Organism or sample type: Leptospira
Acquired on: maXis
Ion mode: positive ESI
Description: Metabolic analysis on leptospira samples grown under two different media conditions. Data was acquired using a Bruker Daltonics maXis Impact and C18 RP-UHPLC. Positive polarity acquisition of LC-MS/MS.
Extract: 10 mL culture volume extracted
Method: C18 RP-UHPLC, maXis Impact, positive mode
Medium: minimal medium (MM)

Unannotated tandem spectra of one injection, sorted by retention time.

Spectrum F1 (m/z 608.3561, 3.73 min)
1) 87.0402 55
2) 89.0558 567
3) 90.0591 28
4) 131.0645 50
5) 133.0803 999
6) 134.0840 75
7) 175.0894 50
8) 177.1049 416
9) 178.1082 40
10) 221.1290 87
11) 265.1536 41
12) 591.3311 218
13) 592.3342 68
14) 608.3568 86

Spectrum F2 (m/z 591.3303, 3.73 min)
1) 87.0402 72
2) 89.0556 686
3) 90.0592 36
4) 131.0648 55
5) 133.0802 999
6) 134.0837 75
7) 175.0892 48
8) 177.1050 368
9) 178.1081 32
10) 221.1294 50
11) 265.1537 20
12) 591.3320 27

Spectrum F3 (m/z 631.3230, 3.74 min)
1) 87.0402 104
2) 89.0557 307
3) 99.0399 102
4) 111.0394 97
5) 125.0542 53
6) 129.0490 42
7) 131.0648 50
8) 133.0804 402
9) 155.0639 162
10) 173.0729 54
11) 177.1050 146
12) 199.0885 44
13) 315.1427 137
14) 629.2842 999

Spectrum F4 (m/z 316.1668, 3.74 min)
1) 145.0118 221
2) 161.0590 359
3) 163.0211 435
4) 174.0658 241
5) 181.0307 356
6) 189.0353 311
7) 196.0773 300
8) 207.0457 866
9) 218.0896 238
10) 233.0595 696
11) 251.0690 999
12) 271.1185 240
13) 277.0844 726
14) 293.1311 597

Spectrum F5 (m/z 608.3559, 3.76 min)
1) 87.0401 66
2) 89.0557 647
3) 90.0592 33
4) 131.0648 50
5) 133.0802 999
6) 134.0836 77
7) 175.0892 47
8) 177.1048 410
9) 178.1080 42
10) 221.1291 90
11) 265.1534 40
12) 591.3304 213
13) 592.3336 64
14) 608.3560 80

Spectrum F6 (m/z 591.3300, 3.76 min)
1) 87.0407 82
2) 89.0557 790
3) 90.0592 52
4) 117.0856 21
5) 131.0647 54
6) 133.0802 999
7) 134.0835 79
8) 175.0894 39
9) 177.1047 331
10) 178.1080 28
11) 221.1288 52
12) 591.3307 29

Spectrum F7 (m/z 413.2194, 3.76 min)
1) 83.0451 137
2) 87.0395 307
3) 89.0556 999
4) 95.0449 185
5) 99.0389 210
6) 111.0390 620
7) 113.0539 228
8) 133.0802 776
9) 137.0531 226
10) 155.0636 655
11) 177.1037 182
12) 195.1133 147
13) 199.0879 252
14) 243.1126 159

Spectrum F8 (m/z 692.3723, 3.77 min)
1) 87.0402 160
2) 89.0556 463
3) 99.0396 154
4) 111.0391 158
5) 131.0645 107
6) 133.0802 999
7) 155.0638 373
8) 173.0735 129
9) 177.1046 423
10) 199.0880 110
11) 305.1458 122
12) 675.3466 656
13) 676.3502 243
14) 692.3723 261

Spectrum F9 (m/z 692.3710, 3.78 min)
1) 87.0400 189
2) 89.0554 533
3) 99.0394 164
4) 111.0388 179
5) 131.0642 106
6) 133.0799 999
7) 155.0635 370
8) 173.0732 124
9) 177.1043 399
10) 199.0877 102
11) 305.1455 95
12) 675.3458 545
13) 676.3496 196
14) 692.3714 196

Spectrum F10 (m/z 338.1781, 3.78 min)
1) 69.0304 215
2) 73.0248 109
3) 83.0451 282
4) 87.0399 725
5) 89.0552 999
6) 99.0393 784
7) 100.0463 167
8) 111.0389 533
9) 122.0596 210
10) 125.0540 186
11) 129.0486 222
12) 133.0801 450
13) 144.0718 149
14) 155.0635 309

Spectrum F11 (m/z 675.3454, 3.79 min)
1) 87.0399 223
2) 89.0554 620
3) 99.0394 197
4) 111.0388 217
5) 125.0540 114
6) 129.0484 91
7) 131.0642 108
8) 133.0800 999
9) 155.0635 411
10) 173.0733 135
11) 177.1045 367
12) 199.0876 97
13) 673.3073 256
14) 675.3444 142

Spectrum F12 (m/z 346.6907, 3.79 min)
1) 69.0299 288
2) 83.0452 367
3) 87.0397 806
4) 89.0557 999
5) 99.0390 645
6) 111.0393 552
7) 122.0600 293
8) 133.0798 670
9) 138.0274 382
10) 147.0316 907
11) 155.0632 385
12) 160.0389 432
13) 205.0065 439
14) 249.0300 340

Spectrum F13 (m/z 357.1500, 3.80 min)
1) 89.0555 151
2) 99.0396 89
3) 161.0583 215
4) 163.0203 92
5) 182.0627 91
6) 183.0700 118
7) 207.0452 188
8) 233.0596 148
9) 251.0683 254
10) 260.0981 128
11) 277.0842 168
12) 313.1265 109
13) 335.1398 314
14) 357.1506 999

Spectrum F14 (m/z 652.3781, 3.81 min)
1) 87.0401 66
2) 89.0554 547
3) 131.0642 57
4) 133.0798 999
5) 134.0833 80
6) 175.0887 60
7) 177.1043 434
8) 178.1080 46
9) 221.1283 97
10) 265.1523 44
11) 309.1762 34
12) 635.3526 227
13) 636.3565 78
14) 652.3784 128

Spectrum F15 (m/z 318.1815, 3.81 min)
1) 58.0403 75
2) 71.0461 30
3) 73.0249 467
4) 80.0506 149
5) 87.0410 103
6) 89.0553 999
7) 90.0585 60
8) 102.0629 134
9) 107.0640 30
10) 111.0673 30
11) 124.0747 86
12) 133.0798 573
13) 134.0837 36
14) 177.1038 123

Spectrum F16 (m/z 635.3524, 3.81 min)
1) 87.0399 86
2) 89.0555 684
3) 90.0590 38
4) 131.0645 56
5) 133.0797 999
6) 134.0833 76
7) 175.0887 56
8) 177.1044 406
9) 178.1081 35
10) 221.1284 70
11) 265.1531 22
12) 635.3550 35

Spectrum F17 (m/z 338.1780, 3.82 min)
1) 89.0556 639
2) 133.0799 480
3) 161.0577 399
4) 163.0210 418
5) 181.0303 239
6) 189.0349 297
7) 196.0761 371
8) 207.0437 679
9) 218.0889 300
10) 233.0584 674
11) 251.0687 999
12) 277.0833 850
13) 315.1430 543
14) 321.1077 317

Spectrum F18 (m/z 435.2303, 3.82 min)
1) 87.0394 313
2) 89.0554 999
3) 95.0442 147
4) 99.0391 175
5) 111.0387 523
6) 113.0542 182
7) 133.0796 923
8) 137.0533 156
9) 155.0633 452
10) 177.1042 207
11) 195.1138 141
12) 199.0881 210
13) 243.1116 180
14) 287.1345 117

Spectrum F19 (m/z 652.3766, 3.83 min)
1) 87.0397 71
2) 89.0552 634
3) 131.0639 59
4) 133.0796 999
5) 134.0829 76
6) 175.0882 55
7) 177.1040 410
8) 178.1071 39
9) 221.1275 87
10) 265.1515 38
11) 309.1762 30
12) 635.3511 197
13) 636.3546 68
14) 652.3768 113

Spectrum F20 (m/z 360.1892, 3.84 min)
1) 69.0299 197
2) 83.0450 240
3) 87.0397 575
4) 89.0552 999
5) 99.0393 669
6) 100.0462 164
7) 111.0386 487
8) 122.0596 292
9) 125.0538 163
10) 129.0481 200
11) 133.0796 519
12) 144.0716 133
13) 155.0630 338
14) 177.1040 102

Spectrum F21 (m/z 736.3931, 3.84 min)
1) 87.0398 148
2) 89.0553 445
3) 99.0391 135
4) 111.0385 143
5) 131.0641 106
6) 133.0796 999
7) 155.0631 342
8) 173.0729 111
9) 177.1040 430
10) 199.0870 104
11) 305.1444 96
12) 719.3676 576
13) 720.3707 243
14) 736.3928 315

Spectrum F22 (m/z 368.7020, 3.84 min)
1) 69.0300 223
2) 83.0450 208
3) 87.0396 522
4) 89.0553 999
5) 99.0390 609
6) 111.0386 453
7) 122.0597 295
8) 125.0536 157
9) 129.0481 166
10) 133.0796 694
11) 155.0632 380
12) 177.1041 194
13) 305.1416 154
14) 347.1498 224

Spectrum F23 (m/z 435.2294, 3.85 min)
1) 87.0405 347
2) 89.0553 999
3) 95.0446 109
4) 99.0393 101
5) 111.0385 435
6) 133.0795 921
7) 137.0539 198
8) 151.0895 94
9) 155.0629 411
10) 177.1031 203
11) 195.1140 162
12) 199.0878 156
13) 239.1381 85
14) 243.1109 127

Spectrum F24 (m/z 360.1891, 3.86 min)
1) 69.0303 241
2) 83.0447 258
3) 87.0397 546
4) 89.0554 999
5) 99.0390 573
6) 100.0461 135
7) 111.0385 477
8) 122.0592 189
9) 125.0542 133
10) 129.0484 181
11) 133.0798 627
12) 144.0711 130
13) 155.0636 305
14) 177.1039 166

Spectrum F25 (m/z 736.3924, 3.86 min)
1) 87.0397 167
2) 89.0552 482
3) 99.0391 137
4) 111.0386 148
5) 131.0639 99
6) 133.0795 999
7) 155.0630 327
8) 173.0727 110
9) 177.1039 437
10) 199.0871 99
11) 221.1281 94
12) 719.3666 485
13) 720.3710 199
14) 736.3925 262

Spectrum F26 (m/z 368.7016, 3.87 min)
1) 87.0395 517
2) 89.0550 910
3) 99.0384 498
4) 111.0386 405
5) 133.0796 599
6) 138.0263 364
7) 147.0312 999
8) 155.0627 245
9) 160.0377 340
10) 178.9917 212
11) 182.0503 255
12) 205.0052 291
13) 249.0282 254
14) 293.0548 214

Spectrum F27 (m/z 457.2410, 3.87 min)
1) 87.0396 320
2) 89.0553 999
3) 95.0445 169
4) 99.0391 145
5) 111.0385 465
6) 113.0539 145
7) 133.0795 967
8) 137.0533 207
9) 155.0634 410
10) 177.1045 277
11) 195.1130 117
12) 199.0872 232
13) 243.1111 184
14) 454.2024 151

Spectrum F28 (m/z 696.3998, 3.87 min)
1) 87.0398 62
2) 89.0552 482
3) 131.0640 64
4) 133.0795 999
5) 134.0829 80
6) 175.0881 66
7) 177.1038 453
8) 178.1070 47
9) 221.1279 106
10) 265.1516 51
11) 309.1757 39
12) 679.3743 258
13) 680.3781 96
14) 696.3997 194

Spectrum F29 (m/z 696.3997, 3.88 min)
1) 87.0397 72
2) 89.0552 581
3) 131.0639 63
4) 133.0795 999
5) 134.0831 79
6) 175.0883 67
7) 177.1038 430
8) 178.1072 45
9) 221.1277 110
10) 265.1516 48
11) 309.1755 38
12) 679.3746 227
13) 680.3767 84
14) 696.3995 170

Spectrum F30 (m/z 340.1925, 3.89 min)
1) 58.0400 93
2) 73.0249 375
3) 80.0504 166
4) 87.0394 156
5) 89.0553 999
6) 90.0575 42
7) 102.0633 169
8) 107.0659 23
9) 124.0753 124
10) 131.0637 40
11) 133.0792 563
12) 134.0846 26
13) 146.0870 24
14) 177.1029 144

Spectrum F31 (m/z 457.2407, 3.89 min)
1) 87.0397 371
2) 89.0553 986
3) 95.0437 135
4) 99.0393 157
5) 111.0386 483
6) 113.0535 136
7) 133.0792 999
8) 137.0535 163
9) 151.0900 121
10) 155.0627 433
11) 177.1034 261
12) 199.0868 145
13) 243.1097 125
14) 454.2023 122

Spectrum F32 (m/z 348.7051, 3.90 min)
1) 58.0406 36
2) 73.0251 242
3) 73.0617 28
4) 80.0508 127
5) 87.0390 82
6) 89.0549 999
7) 90.0564 51
8) 102.0632 116
9) 124.0750 112
10) 133.0794 666
11) 134.0832 29
12) 146.0848 44
13) 177.1035 196
14) 221.1276 34

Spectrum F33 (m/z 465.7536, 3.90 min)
1) 87.0398 292
2) 89.0553 760
3) 111.0387 360
4) 133.0795 999
5) 137.0525 163
6) 155.0634 353
7) 177.1039 282
8) 195.1149 139
9) 199.0869 156
10) 261.1182 145
11) 305.1415 150
12) 349.1645 186
13) 393.1899 218
14) 437.2122 179

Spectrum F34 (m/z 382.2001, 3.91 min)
1) 69.0301 207
2) 83.0449 252
3) 87.0393 564
4) 89.0550 999
5) 99.0387 613
6) 100.0464 142
7) 111.0382 455
8) 122.0588 269
9) 125.0536 146
10) 129.0480 193
11) 133.0791 543
12) 144.0714 134
13) 155.0626 280
14) 177.1040 132

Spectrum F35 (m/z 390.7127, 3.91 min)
1) 69.0300 190
2) 83.0451 182
3) 87.0394 537
4) 89.0550 999
5) 99.0388 511
6) 100.0466 141
7) 111.0385 411
8) 122.0589 276
9) 129.0480 193
10) 133.0792 787
11) 144.0710 178
12) 155.0623 316
13) 177.1036 182
14) 349.1641 148

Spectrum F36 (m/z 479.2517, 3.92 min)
1) 87.0395 283
2) 89.0550 900
3) 95.0439 132
4) 99.0391 137
5) 111.0385 375
6) 113.0537 131
7) 133.0792 999
8) 137.0530 213
9) 155.0627 400
10) 177.1030 242
11) 199.0865 205
12) 243.1109 179
13) 287.1339 140
14) 476.2125 140

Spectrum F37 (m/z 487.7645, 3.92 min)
1) 87.0397 255
2) 89.0551 839
3) 111.0382 300
4) 133.0792 999
5) 137.0528 176
6) 155.0632 323
7) 177.1034 286
8) 195.1134 171
9) 199.0865 204
10) 243.1104 167
11) 261.1180 164
12) 305.1408 171
13) 349.1649 200
14) 393.1881 204

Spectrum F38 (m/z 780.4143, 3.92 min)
1) 87.0394 157
2) 89.0551 459
3) 99.0388 103
4) 111.0383 130
5) 131.0636 101
6) 133.0792 999
7) 155.0625 314
8) 173.0726 101
9) 175.0879 95
10) 177.1035 438
11) 199.0864 103
12) 763.3889 434
13) 764.3924 190
14) 780.4145 306

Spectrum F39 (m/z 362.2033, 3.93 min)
1) 58.0398 64
2) 71.0457 29
3) 73.0246 388
4) 80.0505 122
5) 87.0391 122
6) 89.0551 999
7) 90.0578 38
8) 102.0622 194
9) 107.0640 28
10) 111.0674 39
11) 124.0742 101
12) 133.0790 496
13) 134.0822 30
14) 177.1033 148

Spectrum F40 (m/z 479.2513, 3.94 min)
1) 87.0392 246
2) 89.0549 947
3) 95.0440 124
4) 99.0387 111
5) 111.0383 331
6) 113.0541 112
7) 133.0789 999
8) 137.0526 159
9) 155.0628 330
10) 177.1033 244
11) 195.1124 112
12) 199.0868 147
13) 243.1105 140
14) 476.2125 145

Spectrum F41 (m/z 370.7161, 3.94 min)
1) 58.0402 39
2) 73.0247 261
3) 80.0500 123
4) 87.0394 122
5) 89.0549 999
6) 90.0579 44
7) 102.0625 210
8) 111.0670 42
9) 124.0742 108
10) 131.0633 39
11) 133.0793 713
12) 134.0828 30
13) 146.0873 31
14) 177.1036 224

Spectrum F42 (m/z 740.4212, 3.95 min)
1) 87.0394 61
2) 89.0549 479
3) 131.0634 69
4) 133.0790 999
5) 134.0826 76
6) 175.0879 77
7) 177.1031 452
8) 178.1069 46
9) 221.1268 101
10) 265.1508 52
11) 309.1742 40
12) 723.3952 221
13) 724.3992 87
14) 740.4203 232

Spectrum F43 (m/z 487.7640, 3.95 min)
1) 87.0396 219
2) 89.0547 843
3) 99.0389 130
4) 111.0382 282
5) 133.0792 999
6) 151.0884 114
7) 155.0627 267
8) 177.1030 288
9) 195.1124 151
10) 243.1105 121
11) 305.1416 129
12) 349.1641 170
13) 393.1873 175
14) 437.2112 160

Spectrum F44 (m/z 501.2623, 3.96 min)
1) 87.0392 280
2) 89.0548 999
3) 95.0438 129
4) 99.0387 140
5) 111.0381 352
6) 133.0788 966
7) 137.0525 194
8) 155.0623 315
9) 177.1034 252
10) 195.1127 126
11) 199.0864 183
12) 243.1107 152
13) 287.1335 128
14) 498.2241 122

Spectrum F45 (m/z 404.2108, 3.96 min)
1) 69.0297 179
2) 83.0447 203
3) 87.0393 534
4) 89.0546 999
5) 99.0386 601
6) 100.0455 155
7) 111.0378 430
8) 122.0585 271
9) 125.0529 130
10) 129.0478 198
11) 133.0790 749
12) 144.0711 165
13) 155.0622 299
14) 177.1028 190

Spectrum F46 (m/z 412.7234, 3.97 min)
1) 69.0298 164
2) 83.0445 162
3) 87.0391 478
4) 89.0548 999
5) 99.0385 491
6) 111.0380 341
7) 122.0588 275
8) 129.0476 132
9) 133.0789 834
10) 144.0707 193
11) 155.0624 315
12) 177.1030 216
13) 305.1410 133
14) 391.1705 160

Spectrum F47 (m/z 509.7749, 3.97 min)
1) 87.0393 240
2) 89.0549 747
3) 111.0378 246
4) 133.0789 999
5) 155.0623 281
6) 177.1030 300
7) 195.1127 160
8) 199.0855 164
9) 243.1093 148
10) 261.1172 131
11) 305.1407 138
12) 349.1644 194
13) 393.1872 191
14) 437.2109 136

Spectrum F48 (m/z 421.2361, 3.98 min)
1) 87.0392 400
2) 89.0548 999
3) 99.0386 367
4) 111.0381 351
5) 122.0590 254
6) 133.0789 862
7) 144.0709 191
8) 155.0625 296
9) 177.1027 302
10) 305.1418 178
11) 347.1487 165
12) 349.1649 207
13) 391.1720 224
14) 393.1883 209

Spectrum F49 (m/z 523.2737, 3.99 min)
1) 87.0393 227
2) 89.0548 841
3) 95.0438 140
4) 111.0378 298
5) 133.0787 999
6) 137.0524 173
7) 155.0622 316
8) 177.1026 245
9) 199.0861 184
10) 243.1097 152
11) 287.1331 127
12) 520.2352 434
13) 520.7363 291
14) 521.2370 136

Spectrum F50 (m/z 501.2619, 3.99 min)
1) 87.0393 237
2) 89.0546 881
3) 99.0388 91
4) 111.0376 256
5) 113.0535 104
6) 133.0787 999
7) 137.0524 141
8) 155.0622 277
9) 177.1026 253
10) 195.1125 104
11) 199.0856 109
12) 243.1100 129
13) 287.1328 91
14) 498.2224 93

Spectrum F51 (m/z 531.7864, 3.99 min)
1) 87.0390 183
2) 89.0547 747
3) 111.0379 248
4) 133.0787 999
5) 137.0523 132
6) 155.0623 288
7) 177.1031 328
8) 195.1122 163
9) 199.0856 203
10) 243.1096 189
11) 287.1331 152
12) 305.1411 128
13) 349.1646 156
14) 393.1874 147

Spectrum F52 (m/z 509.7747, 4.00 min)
1) 87.0387 233
2) 89.0546 780
3) 111.0381 254
4) 113.0534 111
5) 133.0788 999
6) 155.0621 233
7) 177.1022 284
8) 195.1124 139
9) 199.0857 128
10) 243.1087 111
11) 305.1398 129
12) 349.1639 155
13) 393.1873 184
14) 437.2107 139

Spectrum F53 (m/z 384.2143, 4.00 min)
1) 58.0395 64
2) 73.0246 296
3) 80.0498 137
4) 87.0392 148
5) 89.0548 999
6) 90.0574 45
7) 102.0621 220
8) 111.0365 40
9) 111.0662 49
10) 124.0740 114
11) 131.0630 32
12) 133.0791 706
13) 177.1034 140
14) 221.1248 31

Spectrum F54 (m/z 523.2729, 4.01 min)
1) 87.0391 248
2) 89.0546 879
3) 95.0435 100
4) 99.0388 97
5) 111.0378 280
6) 113.0531 106
7) 133.0786 999
8) 137.0521 166
9) 155.0617 252
10) 177.1026 262
11) 195.1119 121
12) 199.0855 134
13) 243.1093 123
14) 287.1328 102

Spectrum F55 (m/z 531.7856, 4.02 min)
1) 87.0390 188
2) 89.0546 721
3) 111.0378 227
4) 133.0786 999
5) 155.0618 229
6) 177.1025 304
7) 195.1118 156
8) 199.0858 148
9) 239.1356 128
10) 243.1095 140
11) 305.1395 129
12) 349.1632 169
13) 393.1867 191
14) 437.2099 145

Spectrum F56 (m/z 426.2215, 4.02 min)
1) 69.0295 112
2) 83.0442 141
3) 87.0392 509
4) 89.0547 999
5) 99.0383 503
6) 100.0449 160
7) 111.0380 367
8) 122.0585 314
9) 125.0523 140
10) 129.0474 166
11) 133.0786 806
12) 144.0702 187
13) 155.0617 317
14) 177.1025 235

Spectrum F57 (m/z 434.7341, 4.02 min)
1) 69.0295 168
2) 83.0442 120
3) 87.0388 406
4) 89.0546 999
5) 99.0382 402
6) 111.0375 340
7) 122.0585 248
8) 129.0468 150
9) 133.0783 873
10) 144.0701 172
11) 155.0617 292
12) 177.1027 245
13) 349.1642 112
14) 391.1698 147

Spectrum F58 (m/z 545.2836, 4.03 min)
1) 87.0390 195
2) 89.0545 753
3) 111.0378 241
4) 133.0785 999
5) 137.0520 156
6) 155.0620 283
7) 177.1024 297
8) 195.1122 108
9) 199.0855 164
10) 243.1091 147
11) 287.1322 137
12) 542.2454 451
13) 542.7470 294
14) 543.2475 125

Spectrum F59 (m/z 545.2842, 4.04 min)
1) 87.0390 222
2) 89.0545 833
3) 95.0437 110
4) 111.0376 233
5) 113.0532 110
6) 133.0784 999
7) 137.0521 155
8) 155.0618 272
9) 177.1025 293
10) 199.0852 152
11) 243.1092 134
12) 287.1326 120
13) 542.2453 192
14) 542.7469 119

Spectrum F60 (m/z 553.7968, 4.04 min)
1) 87.0390 166
2) 89.0544 701
3) 111.0377 199
4) 133.0785 999
5) 137.0520 120
6) 155.0618 232
7) 177.1024 318
8) 195.1120 151
9) 199.0856 157
10) 239.1354 121
11) 243.1087 158
12) 287.1322 134
13) 349.1630 118
14) 393.1860 140

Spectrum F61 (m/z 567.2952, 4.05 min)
1) 87.0389 79
2) 89.0545 350
3) 111.0377 88
4) 133.0785 460
5) 155.0616 99
6) 177.1025 145
7) 261.1161 81
8) 305.1397 83
9) 349.1631 90
10) 393.1861 122
11) 437.2094 127
12) 564.2566 999
13) 564.7585 597
14) 565.2582 286

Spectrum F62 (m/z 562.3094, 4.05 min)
1) 87.0389 170
2) 89.0544 677
3) 111.0376 165
4) 133.0785 999
5) 155.0616 216
6) 177.1024 347
7) 195.1120 143
8) 199.0848 149
9) 243.1089 166
10) 287.1325 146
11) 305.1396 150
12) 349.1629 163
13) 393.1858 209
14) 437.2098 222

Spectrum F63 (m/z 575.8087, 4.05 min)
1) 87.0388 163
2) 89.0546 666
3) 111.0377 168
4) 133.0785 999
5) 137.0519 106
6) 155.0616 217
7) 177.1024 330
8) 195.1117 121
9) 199.0852 132
10) 239.1349 119
11) 243.1088 150
12) 287.1327 141
13) 393.1873 114
14) 573.2426 111

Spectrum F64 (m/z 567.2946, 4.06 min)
1) 87.0388 195
2) 89.0544 750
3) 111.0374 209
4) 133.0784 999
5) 137.0519 134
6) 155.0617 246
7) 177.1022 308
8) 199.0853 153
9) 243.1087 131
10) 287.1325 122
11) 393.1863 112
12) 564.2562 669
13) 564.7582 397
14) 565.2581 191

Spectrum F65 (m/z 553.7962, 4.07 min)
1) 87.0390 194
2) 89.0545 729
3) 111.0375 165
4) 133.0783 999
5) 137.0519 113
6) 155.0616 200
7) 177.1020 330
8) 195.1118 135
9) 199.0853 117
10) 239.1349 131
11) 243.1086 128
12) 349.1626 123
13) 393.1862 150
14) 437.2094 148

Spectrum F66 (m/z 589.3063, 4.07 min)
1) 87.0388 105
2) 89.0544 501
3) 111.0374 121
4) 133.0783 725
5) 155.0617 154
6) 177.1021 240
7) 199.0851 83
8) 243.1085 95
9) 287.1324 95
10) 393.1855 109
11) 437.2095 98
12) 586.2677 999
13) 586.7692 612
14) 587.2705 290

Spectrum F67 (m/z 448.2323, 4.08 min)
1) 69.0296 118
2) 83.0440 161
3) 87.0390 383
4) 89.0545 999
5) 99.0382 379
6) 100.0459 118
7) 111.0378 310
8) 122.0579 249
9) 125.0527 91
10) 129.0470 136
11) 133.0785 986
12) 144.0703 152
13) 155.0619 280
14) 177.1023 303

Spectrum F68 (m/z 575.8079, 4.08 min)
1) 87.0389 160
2) 89.0544 623
3) 111.0375 167
4) 133.0783 999
5) 137.0516 117
6) 155.0618 220
7) 177.1021 354
8) 195.1119 129
9) 199.0853 152
10) 239.1352 133
11) 243.1084 143
12) 287.1324 127
13) 393.1862 126
14) 437.2090 113

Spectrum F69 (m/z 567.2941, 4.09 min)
1) 87.0386 203
2) 89.0542 765
3) 111.0373 183
4) 113.0531 94
5) 133.0780 999
6) 137.0516 127
7) 155.0614 203
8) 177.1019 287
9) 195.1113 89
10) 199.0849 116
11) 239.1348 81
12) 243.1085 115
13) 287.1315 94
14) 564.2555 90

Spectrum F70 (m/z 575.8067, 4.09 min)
1) 87.0387 172
2) 89.0543 645
3) 111.0374 152
4) 133.0780 999
5) 137.0518 106
6) 155.0613 191
7) 177.1020 343
8) 195.1116 133
9) 199.0848 123
10) 239.1349 131
11) 243.1083 125
12) 287.1315 110
13) 393.1854 144
14) 437.2084 143

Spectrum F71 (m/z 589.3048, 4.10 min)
1) 87.0388 163
2) 89.0543 665
3) 111.0373 176
4) 133.0780 999
5) 155.0614 210
6) 177.1019 317
7) 199.0852 137
8) 243.1084 128
9) 287.1319 128
10) 393.1860 139
11) 437.2087 157
12) 586.2672 968
13) 586.7686 604
14) 587.2698 273

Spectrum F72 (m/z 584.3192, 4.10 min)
1) 87.0387 173
2) 89.0542 687
3) 111.0374 159
4) 133.0781 999
5) 155.0613 196
6) 177.1019 345
7) 195.1114 109
8) 199.0847 117
9) 239.1353 122
10) 243.1085 131
11) 287.1319 120
12) 393.1858 150
13) 437.2091 180
14) 481.2318 137

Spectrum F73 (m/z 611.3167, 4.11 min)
1) 87.0388 129
2) 89.0543 577
3) 111.0373 122
4) 133.0782 856
5) 155.0616 163
6) 177.1019 296
7) 243.1086 95
8) 287.1313 108
9) 331.1551 87
10) 393.1852 93
11) 437.2083 104
12) 608.2782 999
13) 608.7800 590
14) 609.2805 303

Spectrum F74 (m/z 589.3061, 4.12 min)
1) 87.0389 179
2) 89.0543 726
3) 111.0375 176
4) 113.0529 89
5) 133.0782 999
6) 137.0517 122
7) 155.0615 200
8) 177.1019 300
9) 195.1116 88
10) 199.0852 116
11) 243.1082 107
12) 287.1321 105
13) 586.2671 166
14) 586.7688 103

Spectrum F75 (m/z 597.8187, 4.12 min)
1) 87.0388 150
2) 89.0542 641
3) 111.0374 133
4) 133.0781 999
5) 137.0516 105
6) 155.0614 178
7) 177.1020 354
8) 195.1114 123
9) 199.0849 124
10) 239.1352 123
11) 243.1089 133
12) 287.1319 121
13) 393.1851 113
14) 437.2086 119

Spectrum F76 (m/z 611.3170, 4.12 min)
1) 87.0386 97
2) 89.0542 401
3) 111.0374 88
4) 133.0781 615
5) 155.0614 115
6) 177.1020 203
7) 305.1393 87
8) 349.1619 90
9) 393.1857 120
10) 437.2085 138
11) 481.2316 106
12) 608.2786 999
13) 608.7804 586
14) 609.2804 279

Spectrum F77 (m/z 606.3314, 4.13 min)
1) 87.0388 137
2) 89.0544 602
3) 111.0373 116
4) 133.0782 999
5) 155.0616 171
6) 177.1019 372
7) 199.0849 119
8) 239.1352 124
9) 243.1082 130
10) 287.1321 130
11) 349.1623 120
12) 393.1852 140
13) 437.2087 177
14) 481.2319 147

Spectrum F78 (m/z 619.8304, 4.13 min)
1) 87.0389 154
2) 89.0544 616
3) 111.0374 121
4) 133.0781 999
5) 137.0519 101
6) 155.0615 187
7) 177.1021 382
8) 195.1111 103
9) 199.0854 118
10) 239.1349 113
11) 243.1084 122
12) 283.1580 104
13) 287.1314 122
14) 437.2088 107

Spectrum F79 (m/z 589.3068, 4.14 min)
1) 87.0389 192
2) 89.0544 786
3) 111.0376 157
4) 113.0532 81
5) 133.0782 999
6) 134.0816 76
7) 137.0518 114
8) 155.0616 171
9) 177.1021 311
10) 195.1117 81
11) 199.0851 96
12) 239.1352 75
13) 243.1090 95
14) 287.1322 82

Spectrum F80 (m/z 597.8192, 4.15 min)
1) 87.0388 175
2) 89.0545 672
3) 111.0378 122
4) 133.0783 999
5) 155.0616 157
6) 177.1022 374
7) 195.1114 118
8) 199.0852 89
9) 239.1347 127
10) 243.1085 98
11) 283.1588 102
12) 393.1852 126
13) 437.2090 144
14) 481.2317 112

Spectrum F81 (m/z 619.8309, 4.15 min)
1) 87.0389 142
2) 89.0544 593
3) 111.0375 125
4) 133.0784 999
5) 155.0617 165
6) 177.1022 364
7) 195.1116 108
8) 199.0853 115
9) 239.1352 124
10) 243.1082 119
11) 283.1589 106
12) 287.1325 118
13) 393.1855 98
14) 437.2094 116

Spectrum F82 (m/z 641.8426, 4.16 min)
1) 87.0390 148
2) 89.0545 596
3) 111.0375 110
4) 133.0782 999
5) 137.0521 94
6) 155.0615 156
7) 177.1022 384
8) 239.1353 111
9) 283.1591 99
10) 287.1327 114
11) 437.2091 106
12) 481.2321 93
13) 638.7772 143
14) 639.2778 154

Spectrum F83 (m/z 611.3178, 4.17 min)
1) 87.0389 166
2) 89.0543 695
3) 111.0375 138
4) 113.0529 78
5) 131.0628 82
6) 133.0782 999
7) 137.0516 101
8) 155.0616 158
9) 177.1020 323
10) 195.1113 74
11) 199.0850 95
12) 243.1087 87
13) 287.1321 83
14) 608.2798 76

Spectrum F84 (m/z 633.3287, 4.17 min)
1) 87.0387 141
2) 89.0543 594
3) 111.0373 122
4) 133.0782 999
5) 137.0517 102
6) 155.0615 173
7) 177.1022 331
8) 243.1087 105
9) 287.1320 101
10) 437.2083 106
11) 481.2322 104
12) 630.2904 627
13) 630.7915 367
14) 631.2943 174

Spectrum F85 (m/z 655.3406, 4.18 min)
1) 87.0388 126
2) 89.0543 611
3) 111.0375 117
4) 133.0782 999
5) 155.0612 150
6) 177.1020 362
7) 287.1315 103
8) 331.1552 95
9) 393.1852 106
10) 437.2081 120
11) 481.2313 110
12) 652.3021 960
13) 652.8038 614
14) 653.3043 309

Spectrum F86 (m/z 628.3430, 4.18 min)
1) 87.0388 159
2) 89.0543 647
3) 111.0374 132
4) 133.0782 999
5) 137.0515 93
6) 155.0615 154
7) 177.1021 349
8) 199.0844 100
9) 239.1351 98
10) 243.1089 109
11) 287.1317 114
12) 393.1850 95
13) 437.2083 112
14) 481.2316 118

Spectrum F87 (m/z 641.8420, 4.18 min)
1) 87.0390 142
2) 89.0544 570
3) 111.0374 107
4) 133.0783 999
5) 137.0520 93
6) 155.0614 160
7) 177.1020 383
8) 195.1117 97
9) 199.0852 111
10) 239.1351 117
11) 243.1083 106
12) 283.1585 103
13) 287.1321 115
14) 437.2088 100

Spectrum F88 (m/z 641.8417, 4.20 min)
1) 87.0386 146
2) 89.0543 583
3) 111.0374 103
4) 133.0782 999
5) 155.0614 142
6) 177.1019 380
7) 195.1114 99
8) 199.0847 100
9) 239.1351 121
10) 243.1089 105
11) 283.1585 110
12) 287.1318 100
13) 437.2084 109
14) 481.2308 102

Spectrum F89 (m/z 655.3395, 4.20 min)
1) 87.0388 144
2) 89.0543 588
3) 111.0374 124
4) 133.0781 999
5) 155.0615 173
6) 177.1021 365
7) 243.1087 103
8) 287.1321 106
9) 393.1855 109
10) 437.2088 146
11) 481.2313 145
12) 652.3022 773
13) 652.8036 492
14) 653.3043 246

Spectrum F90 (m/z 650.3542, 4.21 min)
1) 87.0390 156
2) 89.0543 625
3) 111.0373 115
4) 133.0782 999
5) 155.0613 145
6) 177.1020 396
7) 199.0851 100
8) 239.1350 102
9) 243.1085 99
10) 287.1322 106
11) 393.1849 107
12) 437.2085 140
13) 481.2326 141
14) 525.2543 105

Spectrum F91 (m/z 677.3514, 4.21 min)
1) 87.0388 125
2) 89.0542 563
3) 133.0781 999
4) 155.0614 146
5) 177.1022 357
6) 305.1388 103
7) 349.1622 102
8) 393.1855 109
9) 437.2085 142
10) 481.2316 146
11) 525.2545 103
12) 674.3135 942
13) 674.8151 648
14) 675.3168 302
